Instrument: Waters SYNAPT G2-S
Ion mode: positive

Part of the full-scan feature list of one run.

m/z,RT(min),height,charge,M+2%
115.103,8.27,8.8e2,-,-
181.136,8.27,7.5e2,-,-
165.053,8.27,6.9e2,-,-
123.090,8.30,6.2e2,-,-
197.133,8.30,5.1e2,-,-
417.183,8.33,1.5e3,-,-
237.064,8.33,8.4e2,-,-
258.087,8.33,8.0e2,-,-
78.991,8.33,6.4e2,-,-
117.081,8.37,1.4e3,-,-
149.056,8.37,1.0e3,-,-
298.113,8.37,9.9e2,-,-
143.098,8.37,7.7e2,-,-
227.144,8.37,4.5e2,-,-
107.094,8.40,1.3e3,-,-
321.214,8.40,9.6e2,-,-
214.966,8.40,8.3e2,-,-
127.543,8.40,7.8e2,-,-
170.012,8.40,7.2e2,-,-
336.120,8.40,5.9e2,-,-
250.203,8.40,5.5e2,-,-
231.000,8.40,4.7e2,-,-
213.983,8.46,1.1e3,-,-
217.090,8.46,9.5e2,-,-
147.128,8.46,7.0e2,-,-
165.140,8.46,6.1e2,-,-
367.220,8.46,5.4e2,-,-
138.551,8.49,1.1e3,-,-
269.080,8.49,1.0e3,-,-
395.264,8.49,9.4e2,-,-
109.109,8.49,6.0e2,-,-
297.137,8.53,1.2e3,-,-
271.137,8.53,1.2e3,-,-
271.104,8.53,1.2e3,-,-
246.076,8.53,1.1e3,-,-
283.137,8.53,1.1e3,-,-
316.080,8.53,1.0e3,-,-
275.099,8.53,8.5e2,-,-
139.123,8.53,8.1e2,-,-
253.093,8.53,7.4e2,-,-
191.067,8.53,5.8e2,-,-
183.028,8.56,1.5e3,-,-
413.163,8.56,1.3e3,-,-
223.149,8.56,1.2e3,-,-
251.146,8.56,1.1e3,-,-
313.049,8.56,9.9e2,-,-
132.973,8.56,9.1e2,-,-
245.016,8.56,8.8e2,-,-
269.158,8.56,8.6e2,-,-
359.058,8.56,8.1e2,-,-
311.011,8.56,7.9e2,-,-
197.024,8.56,5.7e2,-,-
215.036,8.60,1.5e3,-,-
361.200,8.60,1.1e3,-,-
445.180,8.60,1.1e3,-,-
365.033,8.60,8.5e2,-,-
133.112,8.60,7.7e2,-,-
238.020,8.60,7.6e2,-,-
149.144,8.60,6.7e2,-,-
121.110,8.60,6.2e2,-,-
623.274,8.60,6.0e2,-,-
131.096,8.65,1.0e3,-,-
157.028,8.65,8.5e2,-,-
435.183,8.69,1.6e3,-,-
179.121,8.69,1.4e3,-,-
156.992,8.69,1.1e3,-,-
181.101,8.69,9.4e2,-,-
155.994,8.69,8.4e2,-,-
225.166,8.72,7.8e2,-,-
237.128,8.72,7.0e2,-,-
296.108,8.72,6.5e2,-,-
295.177,8.72,5.5e2,-,-
133.075,8.76,1.6e3,-,-
251.183,8.76,1.6e3,-,-
417.237,8.76,1.5e3,-,-
323.210,8.76,1.0e3,-,-
263.062,8.76,8.7e2,-,-
155.019,8.76,7.5e2,-,-
177.053,8.79,1.4e3,-,-
451.207,8.79,9.8e2,-,-
77.044,8.79,9.7e2,-,-
293.196,8.79,9.6e2,-,-
147.533,8.79,9.2e2,-,-
207.116,8.79,8.0e2,-,-
195.082,8.79,7.0e2,-,-
420.180,8.82,1.6e3,-,-
351.242,8.82,1.4e3,-,-
374.217,8.82,1.4e3,-,-
349.228,8.82,1.2e3,-,-
255.178,8.82,1.0e3,-,-
267.178,8.82,9.6e2,-,-
95.093,8.82,9.5e2,-,-
365.224,8.82,9.1e2,-,-
367.217,8.82,8.4e2,-,-
281.196,8.82,8.0e2,-,-
195.115,8.82,8.0e2,-,-
156.540,8.82,6.8e2,-,-
293.159,8.82,6.7e2,-,-
381.198,8.82,5.9e2,-,-
97.010,8.82,5.4e2,-,-
624.280,8.82,5.2e2,-,-
303.057,8.88,1.6e3,-,-
303.202,8.88,1.3e3,-,-
448.143,8.88,9.6e2,-,-
180.088,8.88,8.7e2,-,-
194.044,8.88,6.4e2,-,-
321.195,8.88,5.7e2,-,-
349.224,8.91,1.5e3,-,-
773.375,8.91,1.3e3,-,-
120.038,8.91,1.1e3,-,-
287.206,8.91,1.1e3,-,-
249.167,8.91,1.1e3,-,-
78.990,8.91,1.0e3,-,-
273.120,8.91,9.0e2,-,-
238.070,8.91,9.0e2,-,-
199.148,8.91,8.6e2,-,-
217.098,8.91,8.4e2,-,-
352.276,8.91,7.6e2,-,-
317.218,8.95,1.3e3,-,-
199.078,8.95,1.3e3,-,-
273.098,8.95,1.1e3,-,-
253.161,8.95,1.1e3,-,-
221.133,8.95,1.0e3,-,-
305.197,8.95,9.7e2,-,-
269.159,8.95,8.6e2,-,-
277.163,8.95,8.2e2,-,-
203.123,8.95,7.8e2,-,-
237.061,8.95,7.6e2,-,-
353.239,8.95,7.4e2,-,-
165.017,8.95,6.2e2,-,-
139.033,8.95,5.3e2,-,-
137.001,8.98,1.6e3,-,-
311.074,8.98,1.2e3,-,-
623.277,8.98,1.0e3,-,-
209.132,8.98,7.7e2,-,-
613.291,8.98,6.6e2,-,-
223.112,8.98,6.2e2,-,-
199.056,8.98,5.3e2,-,-
265.162,9.02,1.4e3,-,-
235.150,9.02,1.3e3,-,-
597.277,9.02,1.3e3,-,-
75.032,9.02,1.0e3,-,-
313.099,9.02,9.3e2,-,-
774.378,9.02,8.7e2,-,-
181.028,9.02,8.2e2,-,-
160.078,9.02,7.6e2,-,-
325.226,9.02,6.5e2,-,-
193.065,9.05,1.4e3,-,-
448.140,9.05,1.1e3,-,-
365.202,9.05,1.0e3,-,-
155.064,9.05,9.7e2,-,-
172.949,9.05,9.4e2,-,-
92.028,9.05,8.9e2,-,-
185.043,9.05,8.4e2,-,-
120.987,9.05,5.4e2,-,-
421.177,9.05,5.1e2,-,-
307.213,9.11,1.3e3,-,-
898.300,9.11,1.1e3,-,-
390.230,9.11,1.0e3,-,-
195.079,9.11,9.6e2,-,-
357.171,9.11,9.1e2,-,-
378.212,9.11,7.1e2,-,-
250.043,9.11,6.9e2,-,-
122.058,9.11,6.7e2,-,-
191.104,9.11,6.3e2,-,-
194.079,9.14,1.5e3,-,-
342.187,9.14,1.4e3,-,-
171.964,9.14,1.3e3,-,-
615.288,9.14,1.3e3,-,-
104.024,9.14,1.1e3,-,-
106.017,9.14,7.3e2,-,-
220.132,9.14,7.2e2,-,-
280.140,9.14,7.1e2,-,-
310.079,9.14,5.1e2,-,-
283.105,9.18,1.5e3,-,-
135.073,9.18,1.5e3,-,-
257.123,9.18,1.4e3,-,-
310.033,9.18,1.3e3,-,-
474.135,9.18,1.3e3,-,-
387.267,9.18,1.2e3,-,-
190.031,9.18,1.2e3,-,-
221.080,9.18,1.1e3,-,-
262.129,9.18,9.4e2,-,-
267.108,9.18,8.6e2,-,-
133.058,9.18,7.8e2,-,-
291.181,9.18,6.6e2,-,-
444.143,9.18,6.5e2,-,-
279.217,9.18,5.8e2,-,-
243.552,9.18,5.1e2,-,-
163.070,9.21,1.5e3,-,-
350.971,9.21,1.4e3,-,-
349.206,9.21,1.2e3,-,-
311.078,9.21,1.1e3,-,-
93.077,9.21,1.0e3,-,-
238.073,9.21,9.8e2,-,-
102.045,9.21,7.9e2,-,-
143.042,9.21,7.6e2,-,-
297.048,9.21,7.6e2,-,-
219.083,9.21,6.3e2,-,-
277.199,9.21,5.9e2,-,-
400.977,9.21,5.0e2,-,-
271.121,9.24,1.5e3,-,-
213.979,9.24,1.4e3,-,-
120.020,9.24,1.4e3,-,-
535.295,9.24,1.3e3,-,-
165.052,9.24,1.2e3,-,-
335.229,9.24,1.2e3,-,-
198.062,9.24,1.1e3,-,-
135.039,9.24,8.8e2,-,-
269.050,9.24,7.6e2,-,-
748.198,9.24,7.1e2,-,-
217.123,9.28,1.5e3,-,-
208.187,9.28,1.2e3,-,-
253.200,9.34,1.1e3,-,-
267.086,9.34,8.2e2,-,-
149.108,9.34,7.3e2,-,-
189.143,9.34,5.7e2,-,-
223.187,9.37,1.5e3,-,-
276.254,9.37,1.1e3,-,-
385.268,9.37,7.9e2,-,-
141.006,9.37,7.6e2,-,-
146.992,9.40,1.5e3,-,-
207.154,9.40,9.5e2,-,-
155.002,9.40,7.4e2,-,-
95.057,9.40,4.8e2,-,-
153.139,9.44,9.8e2,-,-
248.883,9.44,8.7e2,-,-
227.145,9.47,1.1e3,-,-
161.145,9.47,1.1e3,-,-
111.977,9.47,1.1e3,-,-
125.106,9.47,1.0e3,-,-
115.988,9.47,9.6e2,-,-
340.257,9.47,9.2e2,-,-
99.977,9.47,7.8e2,-,-
227.182,9.47,7.7e2,-,-
131.940,9.47,7.6e2,-,-
372.223,9.47,6.8e2,-,-
153.103,9.47,5.4e2,-,-
271.193,9.47,5.1e2,-,-
115.063,9.47,4.8e2,-,-
85.071,9.47,4.2e2,-,-
215.064,9.53,1.6e3,-,-
399.203,9.53,1.5e3,-,-
179.157,9.53,1.1e3,-,-
279.179,9.53,9.3e2,-,-
151.124,9.53,8.7e2,-,-
294.267,9.53,6.5e2,-,-
401.245,9.53,6.5e2,-,-
277.202,9.53,5.8e2,-,-
175.089,9.53,5.2e2,-,-
367.239,9.53,5.1e2,-,-
341.219,9.53,4.9e2,-,-
265.200,9.56,1.5e3,-,-
195.154,9.56,1.4e3,-,-
167.156,9.56,1.1e3,-,-
281.196,9.56,1.1e3,-,-
267.178,9.56,1.0e3,-,-
139.122,9.56,8.4e2,-,-
205.175,9.56,7.3e2,-,-
352.250,9.56,7.1e2,-,-
104.016,9.56,6.4e2,-,-
352.223,9.56,6.4e2,-,-
383.255,9.56,5.9e2,-,-
143.097,9.56,5.5e2,-,-
94.973,9.56,5.3e2,-,-
209.134,9.56,5.2e2,-,-
265.057,9.56,4.6e2,-,-
285.102,9.59,1.1e3,-,-
220.224,9.59,8.8e2,-,-
101.067,9.59,8.7e2,-,-
353.259,9.59,8.5e2,-,-
193.138,9.59,8.0e2,-,-
323.187,9.59,5.1e2,-,-
208.082,9.59,3.7e2,-,-
122.974,9.63,1.1e3,-,-
407.321,9.63,7.8e2,-,-
289.203,9.63,7.7e2,-,-
98.519,9.63,7.0e2,-,-
350.236,9.63,6.5e2,-,-
183.189,9.63,5.4e2,-,-
159.129,9.66,8.1e2,-,-
255.178,9.66,8.1e2,-,-
112.976,9.66,4.9e2,-,-
161.073,9.66,4.7e2,-,-
249.205,9.69,1.1e3,-,-
247.189,9.69,9.4e2,-,-
77.044,9.69,7.4e2,-,-
262.273,9.69,6.3e2,-,-
113.068,9.69,5.9e2,-,-
127.989,9.69,5.8e2,-,-
274.296,9.75,9.3e2,-,-
369.234,9.75,8.6e2,-,-
321.173,9.75,8.1e2,-,-
280.259,9.75,7.2e2,-,-
140.973,9.75,5.6e2,-,-
336.278,9.75,4.6e2,-,-
168.031,9.75,4.6e2,-,-
371.237,9.78,1.5e3,-,-
345.274,9.78,1.4e3,-,-
230.908,9.78,1.3e3,-,-
366.280,9.78,1.2e3,-,-
171.163,9.78,8.9e2,-,-
135.091,9.78,8.3e2,-,-
233.135,9.78,5.3e2,-,-
226.070,9.82,1.5e3,-,-
263.184,9.82,1.4e3,-,-
239.182,9.82,1.1e3,-,-
241.237,9.82,8.4e2,-,-
341.186,9.82,7.8e2,-,-
83.092,9.82,7.3e2,-,-
185.168,9.82,6.9e2,-,-
414.208,9.82,6.5e2,-,-
155.119,9.82,6.1e2,-,-
129.080,9.82,6.0e2,-,-
203.160,9.82,5.6e2,-,-
309.210,9.82,4.3e2,-,-
285.210,9.82,4.1e2,-,-
81.076,9.85,1.2e3,-,-
483.393,9.85,1.1e3,-,-
352.224,9.85,1.1e3,-,-
334.263,9.85,8.7e2,-,-
505.377,9.85,8.2e2,-,-
339.223,9.85,5.8e2,-,-
273.207,9.85,4.1e2,-,-
191.957,9.85,4.0e2,-,-
275.223,9.88,1.6e3,-,-
155.156,9.88,8.4e2,-,-
253.109,9.88,7.6e2,-,-
194.133,9.88,7.3e2,-,-
346.305,9.88,7.0e2,-,-
97.109,9.88,6.6e2,-,-
128.073,9.88,5.4e2,-,-
211.149,9.88,4.8e2,-,-
341.165,9.88,4.7e2,-,-
327.261,9.92,1.6e3,-,-
121.111,9.92,1.3e3,-,-
456.299,9.92,1.2e3,-,-
155.018,9.92,1.1e3,-,-
215.143,9.92,8.6e2,-,-
141.005,9.92,7.5e2,-,-
191.121,9.92,7.2e2,-,-
233.172,9.92,6.6e2,-,-
149.072,9.92,6.6e2,-,-
198.078,9.92,6.4e2,-,-
187.163,9.92,6.1e2,-,-
217.212,9.92,5.3e2,-,-
229.087,9.98,1.4e3,-,-
107.094,9.98,1.3e3,-,-
234.240,9.98,1.1e3,-,-
295.213,9.98,9.0e2,-,-
236.161,9.98,7.2e2,-,-
183.153,9.98,6.8e2,-,-
293.196,9.98,6.7e2,-,-
457.300,9.98,6.6e2,-,-
239.256,9.98,4.7e2,-,-
206.065,10.01,1.0e3,-,-
386.200,10.01,6.3e2,-,-
191.195,10.01,5.4e2,-,-
99.520,10.04,8.9e2,-,-
268.121,10.04,8.0e2,-,-
299.208,10.04,7.1e2,-,-
345.232,10.04,7.1e2,-,-
101.067,10.04,6.8e2,-,-
294.337,10.04,6.6e2,-,-
428.140,10.04,4.2e2,-,-
349.206,10.08,1.4e3,-,-
338.243,10.08,1.3e3,-,-
133.112,10.08,1.2e3,-,-
344.289,10.08,1.1e3,-,-
367.219,10.08,1.1e3,-,-
223.081,10.08,7.1e2,-,-
287.223,10.08,6.9e2,-,-
189.106,10.08,6.5e2,-,-
197.041,10.08,6.1e2,-,-
183.208,10.08,5.7e2,-,-
307.122,10.08,5.1e2,-,-
381.199,10.08,5.0e2,-,-
165.053,10.08,5.0e2,-,-
95.056,10.08,4.4e2,-,-
263.222,10.08,4.2e2,-,-
231.193,10.11,1.6e3,-,-
147.128,10.11,1.1e3,-,-
203.196,10.11,1.1e3,-,-
350.238,10.11,1.0e3,-,-
209.131,10.11,7.4e2,-,-
236.162,10.11,7.0e2,-,-
283.212,10.11,5.9e2,-,-
361.208,10.11,5.5e2,-,-
149.108,10.11,5.3e2,-,-
102.962,10.11,4.7e2,-,-
305.235,10.14,8.4e2,-,-
185.147,10.14,5.8e2,-,-
331.215,10.14,4.9e2,-,-
367.218,10.20,1.1e3,-,-
353.224,10.20,9.2e2,-,-
307.249,10.20,8.0e2,-,-
173.146,10.20,7.0e2,-,-
302.331,10.20,6.8e2,-,-
123.090,10.20,6.6e2,-,-
115.103,10.20,6.3e2,-,-
